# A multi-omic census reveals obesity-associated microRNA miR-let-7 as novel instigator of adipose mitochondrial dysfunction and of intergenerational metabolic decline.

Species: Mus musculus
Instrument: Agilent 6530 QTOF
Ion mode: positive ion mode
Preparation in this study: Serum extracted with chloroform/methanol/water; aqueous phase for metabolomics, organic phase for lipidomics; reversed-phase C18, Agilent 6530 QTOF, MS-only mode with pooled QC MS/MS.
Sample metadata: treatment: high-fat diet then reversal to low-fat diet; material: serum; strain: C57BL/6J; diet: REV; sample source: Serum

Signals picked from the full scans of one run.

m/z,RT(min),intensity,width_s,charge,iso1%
190.072,1.63,2.9e3,3,-,-
419.314,1.63,8.3e2,27,-,-
225.083,1.63,1.1e3,2,-,-
139.964,1.63,8.3e2,9,-,-
172.058,1.63,7.3e2,2,-,-
206.128,1.63,6.9e2,6,-,-
238.094,1.64,1.8e3,3,-,-
205.025,1.64,1.7e3,3,-,-
98.983,1.64,1.4e3,4,-,-
194.115,1.64,1.0e3,6,-,-
280.993,1.64,7.0e2,12,-,-
314.134,1.65,1.4e3,2,-,-
383.097,1.65,1.4e3,3,-,-
943.987,1.65,1.3e3,6,1,26
378.140,1.65,9.8e2,3,-,-
154.969,1.65,8.4e2,4,-,-
169.041,1.65,7.6e2,3,-,-
304.138,1.65,1.5e3,3,-,-
110.009,1.65,1.3e3,3,-,-
255.993,1.65,7.9e2,5,-,-
292.120,1.66,1.1e3,4,-,-
130.526,1.66,9.3e2,10,-,-
322.130,1.66,1.6e3,4,-,-
202.083,1.66,1.4e3,2,-,-
456.234,1.66,1.0e3,2,-,-
60.045,1.67,9.7e2,17,-,-
310.128,1.67,6.8e2,3,-,-
224.128,1.68,1.2e3,19,-,-
195.993,1.68,8.8e2,14,-,-
192.123,1.68,2.1e3,2,-,-
162.074,1.68,1.0e3,5,-,-
230.156,1.68,7.8e2,4,-,-
132.079,1.69,2.2e3,5,-,-
266.035,1.69,1.4e3,2,-,-
101.078,1.69,9.4e2,4,-,-
134.080,1.69,7.2e2,6,-,-
233.114,1.69,3.1e3,3,-,-
107.049,1.69,2.9e3,3,-,-
453.051,1.69,2.6e3,3,-,-
77.039,1.69,2.5e3,2,-,-
582.175,1.69,1.4e3,2,1,49
613.155,1.69,1.2e3,5,-,-
749.261,1.69,1.1e3,2,1,35
130.080,1.69,1.1e3,5,-,-
455.046,1.69,8.7e2,3,-,-
109.070,1.69,7.3e2,2,-,-
117.058,1.69,7.2e2,3,-,-
620.125,1.69,7.1e2,2,-,-
226.044,1.70,2.6e3,5,-,-
95.049,1.70,2.2e3,2,-,-
282.009,1.70,2.1e3,3,-,-
568.185,1.70,1.6e3,2,-,-
147.110,1.70,1.4e3,3,-,-
120.061,1.70,1.4e3,3,-,-
107.086,1.70,9.7e2,3,-,-
81.938,1.70,8.4e2,10,-,-
226.047,1.70,3.0e3,3,-,-
112.052,1.70,2.2e3,1,-,-
220.038,1.70,1.9e3,2,1,20
598.146,1.70,1.5e3,2,-,-
455.054,1.70,1.0e3,2,-,-
131.080,1.70,7.8e2,2,-,-
105.047,1.70,7.1e2,3,-,-
258.107,1.71,2.0e3,3,-,-
112.050,1.71,1.6e3,3,-,-
151.036,1.71,9.5e2,5,-,-
227.060,1.71,9.5e2,3,-,-
167.013,1.72,1.4e3,9,-,-
124.086,1.72,9.9e2,5,-,-
102.050,1.72,9.6e2,3,-,-
515.107,1.72,8.8e2,3,-,-
113.037,1.72,8.1e2,4,-,-
232.129,1.72,7.2e2,2,-,-
353.133,1.73,2.9e3,2,-,-
195.994,1.73,1.0e3,5,-,-
227.136,1.73,7.3e2,2,-,-
89.507,1.73,3.3e3,16,-,-
336.119,1.73,1.7e3,2,-,-
188.128,1.73,1.3e3,4,-,-
280.992,1.73,8.8e2,3,-,-
365.175,1.73,7.1e2,2,-,-
84.960,1.74,1.1e3,7,-,-
210.110,1.74,7.6e2,3,-,-
184.987,1.74,7.2e2,8,-,-
42.034,1.75,9.5e2,4,-,-
228.086,1.75,1.8e3,3,-,-
130.083,1.75,1.2e3,5,-,-
174.958,1.75,1.1e3,2,-,-
151.039,1.75,9.9e2,4,-,-
113.030,1.75,9.3e2,4,-,-
327.079,1.75,9.1e2,2,-,-
109.075,1.75,8.7e2,4,-,-
125.986,1.76,3.9e3,14,-,-
194.117,1.76,2.4e3,3,-,-
208.065,1.76,2.1e3,4,-,-
179.990,1.76,1.8e3,6,-,-
265.023,1.76,9.7e2,8,-,-
154.967,1.76,9.4e2,3,-,-
138.964,1.76,7.8e2,3,-,-
242.155,1.76,7.1e2,12,-,-
130.008,1.76,2.5e3,16,-,-
97.969,1.76,1.9e3,6,-,-
110.013,1.76,1.2e3,10,-,-
90.508,1.76,9.5e2,4,-,-
122.964,1.76,9.1e2,6,-,-
202.031,1.76,8.9e2,6,-,-
81.938,1.76,8.2e2,4,-,-
102.013,1.77,2.8e3,15,-,-
81.521,1.77,2.3e3,11,-,-
144.065,1.77,1.3e3,7,-,-
186.076,1.77,1.2e3,9,-,-
228.083,1.77,9.9e2,2,-,-
371.604,1.77,9.6e2,2,-,-
959.961,1.77,7.4e2,8,-,-
158.963,1.77,2.2e3,17,-,-
221.092,1.77,1.9e3,3,-,-
223.991,1.77,8.3e2,7,-,-
188.091,1.78,1.5e3,3,-,-
188.998,1.79,1.7e3,1,-,-
178.970,1.80,1.5e3,3,-,-
69.071,1.80,1.4e3,3,-,-
405.182,1.80,9.9e2,3,-,-
142.949,1.80,8.4e2,3,-,-
291.110,1.80,7.5e2,3,-,-
288.075,1.81,3.3e3,3,-,-
176.066,1.81,2.3e3,3,-,-
435.143,1.81,1.9e3,3,-,-
303.008,1.81,1.7e3,2,-,-
427.163,1.81,1.5e3,2,-,-
115.075,1.81,1.1e3,6,-,-
87.177,1.81,9.9e2,3,-,-
536.278,1.81,9.0e2,2,-,-
174.124,1.81,2.2e3,4,-,-
73.029,1.81,2.1e3,4,-,-
326.029,1.81,1.9e3,3,-,-
276.008,1.81,9.4e2,3,-,-
406.100,1.81,9.2e2,3,-,-
523.206,1.81,9.1e2,2,-,-
230.156,1.81,8.2e2,7,-,-
290.980,1.81,7.2e2,3,-,-
141.016,1.82,3.4e3,5,-,-
119.034,1.82,3.2e3,4,-,-
304.049,1.82,2.5e3,3,-,-
392.115,1.82,1.8e3,3,-,-
289.973,1.82,1.4e3,4,-,-
419.169,1.82,1.3e3,4,-,-
408.001,1.82,9.3e2,3,-,-
257.003,1.82,7.9e2,2,-,-
457.120,1.82,7.3e2,3,-,-
331.001,1.82,7.3e2,5,-,-
448.208,1.82,7.3e2,2,-,-
379.046,1.82,4.2e3,4,1,17
255.003,1.82,3.5e3,5,-,-
322.107,1.82,3.3e3,2,-,-
392.111,1.82,2.5e3,3,-,-
393.035,1.82,2.1e3,3,-,-
55.019,1.82,1.7e3,3,-,-
414.095,1.82,1.4e3,3,-,-
441.080,1.82,1.3e3,3,-,-
272.097,1.82,9.2e2,3,-,-
243.983,1.82,7.8e2,2,-,-
444.053,1.82,7.6e2,1,-,-
436.998,1.82,7.5e2,4,-,-
383.992,1.82,7.3e2,2,-,-
221.998,1.82,7.3e2,3,-,-
281.027,1.83,1.5e3,4,-,-
175.116,1.83,1.3e3,9,-,-
211.984,1.83,1.1e3,5,-,-
428.081,1.83,8.6e2,3,-,-
212.982,1.83,8.4e2,4,-,-
172.957,1.84,2.9e3,16,-,-
259.030,1.84,1.9e3,4,1,16
296.992,1.84,1.6e3,2,-,-
302.046,1.84,1.4e3,3,-,-
90.504,1.84,1.4e3,5,-,-
303.013,1.84,1.3e3,4,-,-
441.085,1.84,1.1e3,4,-,-
156.982,1.84,1.7e3,5,-,-
72.938,1.84,1.2e3,2,-,-
212.986,1.84,1.1e3,3,-,-
215.989,1.84,8.3e2,1,-,-
337.040,1.84,7.7e2,2,-,-
353.016,1.85,1.5e3,6,-,-
184.981,1.85,9.9e2,5,-,-
76.039,1.85,9.4e2,2,-,-
248.148,1.85,9.2e2,4,-,-
130.529,1.85,7.9e2,2,-,-
230.985,1.85,7.0e2,2,-,-
198.007,1.85,2.3e3,5,-,-
188.998,1.85,2.2e3,2,-,-
130.049,1.85,1.3e3,11,-,-
292.113,1.86,9.4e2,3,-,-
337.047,1.86,8.7e2,4,-,-
245.161,1.86,3.8e3,3,-,-
230.025,1.86,2.5e3,4,-,-
147.107,1.86,1.7e3,5,-,-
456.234,1.86,9.2e2,2,-,-
238.981,1.86,8.3e2,2,-,-
99.507,1.86,7.7e2,2,-,-
158.003,1.87,3.6e3,4,-,-
